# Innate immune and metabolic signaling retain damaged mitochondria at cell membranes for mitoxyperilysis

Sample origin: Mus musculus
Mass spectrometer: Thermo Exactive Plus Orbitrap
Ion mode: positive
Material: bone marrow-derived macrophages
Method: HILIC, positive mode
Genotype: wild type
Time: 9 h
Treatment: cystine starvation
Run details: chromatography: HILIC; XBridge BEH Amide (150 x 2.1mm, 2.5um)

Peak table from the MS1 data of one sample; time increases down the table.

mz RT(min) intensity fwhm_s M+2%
319.9754 15.64 7.7e5 9 -
393.9465 15.64 6.8e5 11 -
639.9545 15.64 6.7e5 11 -
227.9440 15.64 6.2e5 9 -
721.9566 15.64 6.1e5 9 -
170.9827 15.64 5.9e5 9 -
658.4850 15.64 5.2e5 13 -
584.0200 15.64 4.4e5 16 -
401.9782 15.64 4.1e5 9 -
332.1105 15.64 3.8e5 9 -
811.9916 15.64 3.6e5 7 -
320.0029 15.64 3.4e5 22 -
252.9878 15.64 2.6e5 9 -
752.5084 15.68 2.4e6 11 -
834.5122 15.68 2.0e6 16 -
711.5078 15.68 1.4e6 13 -
875.5128 15.68 1.3e6 16 -
670.5075 15.68 1.2e6 11 -
565.9835 15.68 7.2e5 9 -
781.4872 15.68 6.7e5 11 -
835.0141 15.68 6.6e5 13 -
753.0102 15.68 5.9e5 13 -
185.1805 15.68 5.5e5 56 -
629.5057 15.68 5.5e5 9 -
803.9596 15.68 5.1e5 9 -
298.0211 15.68 4.3e5 25 -
671.0090 15.68 3.4e5 9 -
800.0631 15.68 2.8e5 18 -
422.0096 15.68 2.7e5 16 -
309.0521 15.71 7.7e5 13 -
822.4897 15.71 6.7e5 11 -
863.4902 15.71 4.1e5 11 -
390.1100 15.75 2.5e6 9 -
472.1133 15.75 2.2e6 9 -
873.5310 15.75 3.5e5 7 -
82.0262 15.75 3.4e5 25 -
268.9481 15.75 2.5e5 14 -
185.1410 15.75 2.4e5 14 -
668.5265 15.75 2.3e5 9 -
488.0460 15.79 3.0e6 11 -
763.0184 15.79 2.5e6 29 -
406.0427 15.79 2.1e6 11 -
652.0510 15.79 1.9e6 11 -
582.9938 15.79 1.5e6 29 -
734.0537 15.79 1.5e6 9 -
242.0370 15.79 1.2e6 7 -
816.0563 15.79 1.1e6 9 -
872.4971 15.79 1.0e6 25 -
666.9897 15.79 1.0e6 27 -
898.0584 15.79 8.3e5 7 -
836.0072 15.79 5.6e5 9 -
829.5360 15.79 4.3e5 9 -
493.9632 15.79 3.6e5 20 -
513.1266 15.79 3.6e5 25 -
84.1234 15.79 2.3e5 9 -
830.9946 15.83 2.2e6 25 -
146.0187 15.83 1.4e6 49 -
749.4924 15.83 7.6e5 25 -
269.1134 15.83 7.2e5 34 -
91.6221 15.83 5.8e5 14 -
105.0204 15.83 4.4e5 36 -
626.4890 15.83 4.0e5 23 -
713.0039 15.83 3.9e5 9 -
193.0833 15.83 3.6e5 38 -
847.9930 15.83 3.5e5 11 -
695.9681 15.83 3.0e5 9 -
154.9900 15.83 2.8e5 38 -
187.0625 15.83 2.8e5 45 -
326.1137 15.83 2.7e5 16 -
795.5089 15.83 2.6e5 14 -
90.6390 15.83 2.6e5 18 -
193.1309 15.86 1.6e6 184 -
707.9904 15.86 1.4e6 25 -
790.4946 15.86 8.4e5 27 -
203.0524 15.86 7.7e5 23 -
268.8834 15.86 5.2e5 25 -
426.2169 15.86 4.4e5 171 -
794.9284 15.86 3.3e5 18 -
188.9993 15.90 1.6e6 56 -
233.0868 15.90 1.6e6 23 -
211.1050 15.90 1.3e6 9 -
104.1069 15.90 1.0e6 31 -
397.0923 15.90 1.0e6 11 -
315.0894 15.90 1.0e6 20 -
386.1265 15.90 9.6e5 9 -
479.0955 15.90 6.9e5 9 -
643.1007 15.90 6.5e5 18 -
561.0978 15.90 5.8e5 16 -
366.1956 15.90 5.6e5 65 -
682.0187 15.90 5.1e5 27 -
282.1418 15.90 5.0e5 7 -
550.1329 15.90 4.1e5 9 -
725.1032 15.90 3.9e5 9 -
247.9538 15.90 3.2e5 18 -
754.0055 15.90 2.8e5 20 -
141.1384 15.90 2.2e5 14 -
877.5118 15.90 2.2e5 14 -
761.5150 15.94 3.1e6 27 -
789.9928 15.94 2.2e6 25 -
885.0207 15.94 1.6e6 27 -
831.4966 15.94 8.8e5 27 -
821.9735 15.94 3.6e5 18 -
677.9747 15.94 3.6e5 16 -
859.9728 15.94 3.1e5 20 -
271.1872 15.94 3.0e5 76 -
657.9678 15.94 2.9e5 25 -
251.1359 15.94 2.8e5 11 -
88.0756 15.94 2.4e5 11 -
759.9775 15.94 2.2e5 14 -
433.2407 15.94 2.2e5 25 -
748.9908 15.98 1.9e6 27 -
577.0446 15.98 1.1e6 9 -
659.0473 15.98 9.1e5 9 -
638.5117 15.98 8.2e5 27 -
495.0422 15.98 6.8e5 16 -
741.0498 15.98 6.4e5 9 -
667.9884 15.98 5.7e5 25 -
600.0175 15.98 5.4e5 27 -
185.0480 15.98 5.3e5 88 -
708.4920 15.98 4.5e5 25 -
543.9812 15.98 3.5e5 14 -
836.5101 15.98 3.4e5 14 -
128.9533 15.98 3.2e5 23 -
666.0001 15.98 3.1e5 20 -
207.0989 15.98 2.5e5 20 -
583.9976 15.98 2.3e5 23 -
638.0103 16.02 2.2e6 25 -
277.0887 16.02 1.0e6 9 -
268.8810 16.02 7.2e5 29 -
64.0159 16.02 5.3e5 124 -
795.0072 16.02 4.4e5 25 -
104.9639 16.02 4.3e5 25 -
391.0559 16.02 3.9e5 20 -
255.9856 16.02 3.7e5 23 -
718.9764 16.02 3.5e5 20 -
499.9826 16.02 3.4e5 9 -
293.2442 16.02 3.3e5 20 -
269.0424 16.02 2.5e5 11 -
84.1235 16.02 2.5e5 16 -
185.0882 16.02 2.5e5 7 -
360.9559 16.05 3.0e6 29 -
524.9624 16.05 2.6e6 29 19
155.9740 16.05 2.2e6 58 -
871.9952 16.05 1.9e6 25 -
98.5119 16.05 1.6e6 65 -
606.9650 16.05 1.5e6 29 -
679.5126 16.05 1.3e6 27 -
688.9666 16.05 1.2e6 29 -
110.0199 16.05 1.1e6 11 -
770.9687 16.05 1.1e6 27 -
106.9964 16.05 1.1e6 56 -
196.9506 16.05 8.8e5 11 -
345.1000 16.05 8.6e5 9 -
584.9826 16.05 5.8e5 25 -
509.1062 16.05 5.0e5 9 -
852.9712 16.05 4.8e5 25 -
636.9738 16.05 4.7e5 20 -
595.9737 16.05 4.6e5 23 -
427.1029 16.05 4.5e5 9 -
877.0101 16.05 4.3e5 25 -
157.9745 16.05 4.1e5 29 -
667.4907 16.05 3.5e5 27 -
608.9657 16.05 3.0e5 16 -
359.9591 16.05 2.9e5 34 -
301.1401 16.05 2.8e5 16 -
277.9561 16.05 2.6e5 18 -
772.9703 16.05 2.5e5 23 -
154.9771 16.05 2.5e5 11 -
806.9927 16.05 2.5e5 14 -
276.9578 16.05 2.4e5 7 -
441.2964 16.09 1.7e6 171 -
146.0187 16.09 1.4e6 9 -
280.9533 16.09 4.4e5 16 -
123.0027 16.09 2.7e5 20 -
271.9723 16.09 2.6e5 27 -
529.0226 16.09 2.5e5 23 -
292.9588 16.09 2.4e5 16 -
187.1188 16.13 2.2e6 186 -
850.5530 16.13 1.2e6 20 -
768.0492 16.16 2.6e6 7 -
587.0364 16.16 2.3e6 13 -
727.0484 16.16 2.3e6 20 -
669.0392 16.16 2.1e6 13 -
833.0446 16.16 1.6e6 9 -
816.5881 16.16 1.5e6 7 -
751.0402 16.16 1.5e6 7 -
809.5530 16.16 1.3e6 18 -
715.0259 16.16 8.4e5 11 -
804.0632 16.16 8.2e5 13 -
671.0360 16.16 7.5e5 15 -
753.0366 16.16 6.1e5 9 -
455.3121 16.16 4.5e5 11 -
561.0150 16.16 3.8e5 15 -
687.0482 16.16 3.7e5 18 -
631.3905 16.16 2.9e5 11 -
652.0819 16.20 2.2e6 13 -
782.6221 16.20 2.2e6 13 -
857.5892 16.20 1.4e6 15 -
589.0333 16.20 9.5e5 13 -
693.5837 16.20 9.2e5 13 -
433.0592 16.20 8.8e5 9 -
481.0133 16.20 5.1e5 13 -
199.0938 16.20 3.2e5 13 -
725.0196 16.20 3.1e5 13 -
284.0687 16.24 3.0e6 9 -
577.1151 16.24 2.9e6 11 -
707.6554 16.24 2.8e6 9 -
871.6603 16.24 2.5e6 9 -
878.6964 16.24 2.4e6 9 -
659.6189 16.24 2.1e6 9 -
837.6940 16.24 2.0e6 9 -
445.1945 16.24 1.3e6 9 -
99.0913 16.24 1.2e6 9 -
279.0975 16.24 1.2e6 9 -
324.0954 16.24 1.1e6 13 -
157.1334 16.24 9.8e5 9 -
366.0702 16.24 8.8e5 11 -
264.0800 16.24 7.5e5 9 -
240.1050 16.24 7.0e5 9 -
284.0659 16.27 2.7e6 11 -
505.0339 16.27 2.4e6 13 -
261.1992 16.27 2.2e6 11 -
260.9755 16.27 1.9e6 11 -
601.1080 16.27 1.9e6 9 -
293.0243 16.27 1.8e6 11 -
765.1120 16.27 1.7e6 7 -
683.1091 16.27 1.6e6 7 -
454.1110 16.27 1.5e6 18 -
343.0243 16.27 1.4e6 9 -
536.1144 16.27 1.4e6 11 -
425.0275 16.27 1.1e6 11 -
818.1360 16.27 7.1e5 9 -
507.0311 16.27 6.5e5 13 -
282.1418 16.27 6.0e5 9 -
397.0091 16.27 5.8e5 11 -
351.0561 16.27 5.7e5 9 -
729.0971 16.27 5.5e5 11 -
131.1178 16.27 4.0e5 13 -
299.0430 16.27 3.4e5 22 -
686.0465 16.31 2.1e6 18 -
775.5862 16.31 2.1e6 7 -
864.6247 16.31 1.9e6 13 -
898.0896 16.31 1.6e6 13 -
479.0124 16.31 1.3e6 15 -
233.0867 16.31 1.0e6 9 -
281.0533 16.31 8.9e5 18 -
211.1050 16.31 8.7e5 13 -
859.0918 16.31 8.7e5 15 -
91.6218 16.31 8.2e5 18 -
777.0800 16.31 6.1e5 13 -
645.5476 16.31 4.7e5 15 -
643.0172 16.31 3.7e5 15 -
696.0810 16.31 3.7e5 9 -
633.0556 16.31 3.2e5 18 -
850.0517 16.35 2.3e6 20 -
891.0539 16.35 1.3e6 7 -
89.5066 16.35 4.7e5 31 -
252.0770 16.35 4.1e5 9 -
312.0397 16.35 4.1e5 9 -
98.0334 16.35 2.6e5 27 -
524.9623 16.38 2.0e6 59 -
326.9560 16.38 1.6e6 47 -
263.1361 16.38 7.8e5 38 -
872.4970 16.38 6.2e5 36 -
90.9765 16.38 5.0e5 30 -
762.5176 16.38 4.3e5 9 -
836.0071 16.38 3.8e5 7 -
257.1719 16.38 2.9e5 27 -
223.0937 16.38 2.3e5 9 -
326.0552 16.38 2.2e5 20 -
736.9702 16.42 2.8e6 45 -
818.9729 16.42 2.6e6 59 36
748.9903 16.42 1.4e6 39 -
140.0680 16.42 1.2e6 70 -
707.9902 16.42 1.1e6 39 -
656.9641 16.42 9.9e5 59 -
268.8806 16.42 6.8e5 23 -
526.9627 16.42 5.5e5 14 -
251.0431 16.42 4.9e5 9 -
415.0488 16.42 4.4e5 7 -
203.0523 16.42 3.3e5 11 -
529.0225 16.42 2.9e5 25 -
554.9715 16.42 2.7e5 18 -
162.0500 16.42 2.2e5 16 -
654.9675 16.46 3.0e6 47 -
763.0183 16.46 2.8e6 167 -
301.0737 16.46 2.5e6 9 -
547.0832 16.46 2.2e6 9 -
383.0766 16.46 2.2e6 9 -
629.0847 16.46 1.9e6 9 -
465.0798 16.46 1.5e6 9 -
871.9948 16.46 1.4e6 39 -
679.5127 16.46 1.3e6 43 -
345.0998 16.46 1.3e6 9 -
197.0894 16.46 1.2e6 9 -
263.0973 16.46 1.2e6 9 -
574.9619 16.46 1.1e6 45 -
664.9963 16.46 1.0e6 43 -
711.0876 16.46 8.2e5 9 -
427.1029 16.46 8.1e5 9 -
591.1086 16.46 8.1e5 7 -
313.0761 16.46 8.0e5 9 -
269.1131 16.46 7.6e5 54 -
241.1154 16.46 7.1e5 9 -
509.1061 16.46 6.6e5 11 -
673.1111 16.46 6.3e5 9 -
185.1804 16.46 5.6e5 54 -
291.0945 16.46 5.2e5 11 -
395.0790 16.46 5.1e5 11 -
749.4926 16.46 4.9e5 41 -
162.9507 16.46 4.7e5 27 -
477.0825 16.46 3.8e5 11 -
708.4917 16.46 3.8e5 27 -
129.0520 16.46 3.6e5 45 -
579.0546 16.46 3.4e5 9 -
154.9900 16.46 2.9e5 9 -
585.9846 16.46 2.6e5 14 -
845.0209 16.50 2.7e6 97 -
789.9922 16.50 1.5e6 41 -
830.9942 16.50 1.5e6 39 -
666.9892 16.50 8.8e5 14 -
233.0868 16.50 6.8e5 9 -
315.0895 16.50 5.1e5 9 -
561.0977 16.50 4.1e5 16 -
643.1007 16.50 3.3e5 14 -
268.1261 16.50 2.9e5 9 -
386.1264 16.50 2.6e5 16 -
492.9595 16.54 1.7e6 59 -
249.0815 16.54 6.2e5 9 -
442.2997 16.54 5.9e5 81 -
331.0843 16.54 5.5e5 9 -
573.9684 16.54 5.2e5 65 -
235.0783 16.54 5.2e5 11 -
307.2234 16.54 4.6e5 63 -
350.2174 16.54 4.1e5 14 -
257.0533 16.54 4.1e5 9 -
626.9863 16.54 3.4e5 18 -
221.1143 16.54 2.4e5 14 -
804.0210 16.54 2.3e5 18 -
795.5086 16.54 2.3e5 23 -
606.9649 16.57 1.5e6 59 -
336.9849 16.57 8.9e5 43 -
332.1207 16.57 6.7e5 9 -
269.1156 16.57 5.8e5 23 -
185.1816 16.57 4.9e5 20 -
185.0494 16.57 4.3e5 16 -
873.4963 16.57 4.2e5 18 -
269.0432 16.57 3.6e5 36 -
877.0095 16.57 3.4e5 16 -
293.2441 16.57 3.3e5 39 -
659.0948 16.57 3.1e5 11 -
227.0998 16.57 3.0e5 9 -
806.9929 16.57 2.7e5 36 -
268.9500 16.57 2.7e5 25 -
84.1234 16.57 2.6e5 16 -
495.0905 16.57 2.6e5 9 -
98.0134 16.57 2.4e5 18 -
247.9537 16.57 2.3e5 27 -
185.1403 16.57 2.3e5 47 -
720.5142 16.61 2.3e6 43 -
770.9685 16.61 9.5e5 56 -
738.9663 16.61 9.2e5 39 -
638.5117 16.61 8.4e5 43 -
829.0014 16.61 7.4e5 36 -
164.1361 16.61 6.0e5 29 -
764.0209 16.61 5.5e5 41 -
655.9709 16.61 4.7e5 45 -
105.0203 16.61 4.4e5 34 -
417.9792 16.61 3.6e5 27 -
499.9823 16.61 3.4e5 14 -
253.9736 16.61 3.2e5 25 -
187.0620 16.61 3.1e5 43 -
841.9794 16.61 2.7e5 25 -
359.9590 16.61 2.6e5 43 -
90.6390 16.61 2.6e5 23 -
585.4834 16.61 2.4e5 18 -
360.9558 16.65 2.4e6 59 -
425.2135 16.65 1.8e6 205 -
803.0180 16.65 1.7e6 39 -
500.9913 16.65 1.6e6 176 -
800.9795 16.65 3.9e5 18 -
888.9954 16.65 3.0e5 14 -
433.2424 16.65 2.2e5 18 -
688.9666 16.69 1.1e6 39 -
268.8829 16.69 7.1e5 14 -
595.9734 16.69 5.5e5 30 -
91.6219 16.69 3.7e5 34 -
667.4899 16.69 3.1e5 27 -
444.9592 16.69 2.6e5 25 -
255.9855 16.69 2.3e5 56 -
187.1212 16.73 1.3e6 184 -
636.9738 16.73 5.4e5 25 -
199.0010 16.73 4.0e5 25 -
795.0072 16.73 3.7e5 32 -
280.9532 16.73 3.7e5 32 -
372.1108 16.73 3.4e5 9 -
413.2653 16.73 2.9e5 23 -
128.9532 16.73 2.7e5 30 -
82.0262 16.73 2.5e5 18 -
159.9699 16.73 2.3e5 14 -
